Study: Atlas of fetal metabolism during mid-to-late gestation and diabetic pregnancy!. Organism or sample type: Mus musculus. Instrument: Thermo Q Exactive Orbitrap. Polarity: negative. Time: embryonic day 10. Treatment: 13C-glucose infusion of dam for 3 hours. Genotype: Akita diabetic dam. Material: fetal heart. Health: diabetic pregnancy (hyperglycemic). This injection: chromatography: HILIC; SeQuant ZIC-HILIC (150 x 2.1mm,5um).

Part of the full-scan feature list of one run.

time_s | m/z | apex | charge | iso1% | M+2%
441 | 125.017 | 5.9e4 | - | - | -
441 | 88.061 | 5.8e4 | - | - | -
441 | 372.130 | 5.7e4 | - | - | -
441 | 88.048 | 5.4e4 | - | - | -
441 | 91.030 | 4.9e4 | - | - | -
441 | 222.062 | 4.8e4 | - | - | -
441 | 486.022 | 4.8e4 | - | - | -
441 | 585.125 | 4.7e4 | - | - | -
441 | 95.013 | 4.6e4 | - | - | -
441 | 211.083 | 4.4e4 | - | - | -
441 | 224.056 | 4.0e4 | - | - | -
441 | 334.082 | 3.5e4 | - | - | -
441 | 111.008 | 3.3e4 | - | - | -
441 | 313.136 | 3.1e4 | - | - | -
441 | 460.110 | 2.8e4 | - | - | -
444 | 71.013 | 3.1e5 | 1 | 9 | -
444 | 242.052 | 2.5e5 | - | - | -
444 | 143.034 | 2.3e5 | - | - | -
444 | 92.033 | 2.0e5 | - | - | -
444 | 103.998 | 1.9e5 | - | - | -
444 | 630.122 | 1.8e5 | - | - | -
444 | 185.076 | 1.6e5 | - | - | -
444 | 182.938 | 1.3e5 | - | - | -
444 | 147.066 | 1.2e5 | - | - | -
444 | 175.061 | 1.2e5 | - | - | -
444 | 755.136 | 9.8e4 | - | - | -
444 | 440.038 | 8.6e4 | - | - | -
444 | 880.152 | 7.1e4 | - | - | -
444 | 215.056 | 6.6e4 | - | - | -
444 | 330.077 | 6.3e4 | - | - | -
444 | 88.030 | 5.3e4 | - | - | -
444 | 182.952 | 4.1e4 | - | - | -
444 | 112.051 | 4.0e4 | - | - | -
444 | 240.018 | 3.9e4 | - | - | -
444 | 88.017 | 3.9e4 | - | - | -
444 | 114.935 | 3.7e4 | - | - | -
444 | 139.006 | 3.1e4 | - | - | -
444 | 222.027 | 2.8e4 | - | - | -
447 | 123.986 | 3.8e5 | - | - | -
447 | 307.081 | 2.8e5 | 1 | 17 | 21
